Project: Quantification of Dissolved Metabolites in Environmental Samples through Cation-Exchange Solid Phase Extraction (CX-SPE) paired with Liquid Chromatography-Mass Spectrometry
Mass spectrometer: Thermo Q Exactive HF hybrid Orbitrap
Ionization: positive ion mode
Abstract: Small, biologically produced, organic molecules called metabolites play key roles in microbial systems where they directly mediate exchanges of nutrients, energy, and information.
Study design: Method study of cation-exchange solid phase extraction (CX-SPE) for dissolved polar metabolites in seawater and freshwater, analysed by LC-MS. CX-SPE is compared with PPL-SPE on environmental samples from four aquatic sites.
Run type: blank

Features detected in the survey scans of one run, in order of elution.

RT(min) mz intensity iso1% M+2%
4.45 216.066 1.9e4 - -
4.45 695.146 1.7e4 - -
4.46 140.959 2.0e4 - -
4.46 149.060 1.9e4 - -
4.46 308.197 1.8e4 - -
4.48 503.124 5.6e4 - -
4.48 411.261 2.7e4 - -
4.48 226.211 1.5e4 - -
4.49 140.107 1.8e4 - -
4.49 234.186 1.7e4 - -
4.49 152.118 1.5e4 - -
4.51 126.078 3.0e4 - -
4.51 94.053 2.0e4 - -
4.51 103.956 1.9e4 - -
4.51 111.081 1.6e4 - -
4.52 100.051 1.8e4 - -
4.52 335.159 1.5e4 - -
4.54 136.051 2.5e4 - -
4.54 155.082 2.4e4 - -
4.54 152.071 2.3e4 - -
4.54 493.327 2.0e4 - -
4.54 256.264 1.9e4 - -
4.54 138.055 1.5e4 - -
4.54 241.003 1.5e4 - -
4.56 410.375 2.2e4 - -
4.56 371.229 2.1e4 - -
4.56 246.134 1.9e4 - -
4.56 135.067 1.9e4 - -
4.56 210.185 1.8e4 - -
4.56 121.076 1.6e4 - -
4.56 245.096 1.6e4 - -
4.56 349.995 1.6e4 - -
4.57 536.166 1.9e4 - -
4.57 150.128 1.8e4 - -
4.57 164.107 1.8e4 - -
4.57 340.123 1.7e4 - -
4.57 216.124 1.6e4 - -
4.57 173.071 1.6e4 - -
4.57 167.118 1.5e4 - -
4.59 180.113 2.0e4 - -
4.59 96.058 2.0e4 - -
4.59 104.107 1.8e4 - -
4.62 383.153 1.2e5 - -
4.62 420.121 9.7e4 - -
4.62 505.121 2.4e4 - -
4.62 663.454 2.2e4 - -
4.62 452.322 2.2e4 - -
4.62 461.139 2.2e4 - -
4.62 224.092 1.9e4 - -
4.62 258.243 1.9e4 - -
4.62 434.039 1.6e4 - -
4.63 331.202 3.0e4 - -
4.63 140.118 2.6e4 - -
4.63 227.184 2.3e4 - -
4.63 416.021 2.2e4 - -
4.63 406.204 2.2e4 - -
4.63 151.092 2.0e4 - -
4.63 493.327 2.0e4 - -
4.63 227.259 1.9e4 - -
4.63 255.207 1.8e4 - -
4.63 354.337 1.8e4 - -
4.63 352.047 1.7e4 - -
4.63 316.321 1.6e4 - -
4.63 147.984 1.5e4 - -
4.65 220.170 2.3e4 - -
4.65 369.101 2.1e4 - -
4.65 218.211 1.8e4 - -
4.65 73.065 1.7e4 - -
4.65 406.222 1.7e4 - -
4.65 485.064 1.6e4 - -
4.67 410.183 2.2e4 - -
4.67 354.051 2.0e4 - -
4.67 119.086 1.6e4 - -
4.68 314.180 2.2e4 - -
4.68 550.709 2.2e4 - -
4.68 370.233 2.1e4 - -
4.68 371.327 1.8e4 - -
4.68 234.185 1.7e4 - -
4.68 170.027 1.7e4 - -
4.70 181.034 2.0e4 - -
4.70 61.068 1.6e4 - -
4.71 165.139 1.9e4 - -
4.71 453.190 1.7e4 - -
4.71 230.118 1.5e4 - -
4.73 95.050 1.9e4 - -
4.73 140.107 1.9e4 - -
4.73 695.146 1.6e4 - -
4.73 280.170 1.6e4 - -
4.74 138.055 1.5e4 - -
4.76 406.056 1.5e4 - -
4.78 211.293 2.3e4 - -
4.78 294.134 2.1e4 - -
4.78 355.102 2.1e4 - -
4.78 344.228 1.5e4 - -
4.81 210.185 2.2e4 - -
4.81 67.030 1.7e4 - -
4.81 422.203 1.6e4 - -
4.81 164.118 1.6e4 - -
4.81 304.176 1.5e4 - -
4.82 82.053 1.6e4 - -
4.84 137.082 5.8e4 - -
4.84 154.098 3.9e4 - -
4.84 216.124 3.1e4 - -
4.84 175.098 3.0e4 - -
4.84 207.124 3.0e4 - -
4.84 202.108 3.0e4 - -
4.84 108.056 2.6e4 - -
4.84 86.097 2.1e4 - -
4.84 403.234 2.1e4 - -
4.84 141.102 2.0e4 - -
4.84 164.082 2.0e4 - -
4.84 245.096 1.6e4 - -
4.85 179.118 2.8e4 - -
4.85 281.150 2.5e4 - -
4.85 101.108 2.1e4 - -
4.85 286.202 2.1e4 - -
4.85 245.079 1.9e4 - -
4.85 226.211 1.9e4 - -
4.85 164.107 1.8e4 - -
4.85 228.215 1.5e4 - -
4.87 227.255 2.3e4 - -
4.87 297.192 1.9e4 - -
4.87 335.978 1.8e4 - -
4.87 277.155 1.7e4 - -
4.89 273.089 1.2e5 - -
4.89 134.118 9.0e4 - -
4.89 436.343 2.5e4 - -
4.89 741.231 2.4e4 - -
4.89 316.176 2.3e4 - -
4.89 108.081 2.1e4 - -
4.89 150.092 2.0e4 - -
4.89 158.118 1.7e4 - -
4.90 105.045 1.2e5 - -
4.90 198.186 2.7e4 - -
4.92 89.072 6.8e4 - -
4.92 100.087 2.6e4 - -
4.92 506.040 2.2e4 - -
4.92 153.066 2.0e4 - -
4.92 172.097 1.8e4 - -
4.92 316.321 1.5e4 - -
4.93 297.160 3.4e4 - -
4.93 104.107 2.2e4 - -
4.93 156.102 2.0e4 - -
4.93 234.185 1.7e4 - -
4.95 166.080 2.8e4 - -
4.95 161.096 2.5e4 - -
4.95 227.184 2.4e4 - -
4.95 410.184 2.0e4 - -
4.95 252.138 2.0e4 - -
4.95 398.265 1.7e4 - -
4.95 161.092 1.6e4 - -
4.96 257.165 3.6e4 - -
4.96 335.029 3.4e4 - -
4.96 339.265 3.2e4 - -
4.96 394.234 2.9e4 - -
4.96 421.234 2.5e4 - -
4.96 158.097 2.4e4 - -
4.96 178.986 2.0e4 - -
4.96 148.112 2.0e4 - -
4.96 315.158 1.9e4 - -
4.96 212.165 1.8e4 - -
4.98 365.207 1.1e5 - -
4.98 251.991 5.9e4 - -
4.98 243.150 5.2e4 - -
4.98 412.992 2.3e4 - -
4.98 540.535 2.2e4 - -
4.98 370.186 2.1e4 - -
4.98 493.327 2.1e4 - -
4.98 140.107 2.0e4 - -
4.98 591.403 1.9e4 - -
4.98 620.943 1.9e4 - -
4.99 358.234 2.8e4 - -
4.99 352.321 1.9e4 - -
4.99 82.053 1.7e4 - -
4.99 536.165 1.6e4 - -
5.01 487.654 3.4e4 - -
5.01 172.108 3.3e4 - -
5.01 220.170 1.8e4 - -
5.02 531.145 3.0e4 - -
5.02 294.134 1.9e4 - -
5.04 240.233 2.0e4 - -
5.04 283.166 1.7e4 - -
5.07 132.041 2.4e4 - -
5.07 164.118 2.1e4 - -
5.09 288.144 2.4e4 - -
5.09 252.940 2.4e4 - -
5.09 286.202 2.3e4 - -
5.09 506.040 2.2e4 - -
5.09 255.207 2.2e4 - -
5.09 143.118 1.8e4 - -
5.10 320.058 2.8e4 - -
5.10 217.107 2.4e4 - -
5.10 340.123 2.2e4 - -
5.10 261.160 2.0e4 - -
5.10 196.080 1.8e4 - -
5.10 240.123 1.7e4 - -
5.12 109.102 2.4e4 - -
5.12 115.123 2.3e4 - -
5.12 310.311 1.9e4 - -
5.12 182.118 1.8e4 - -
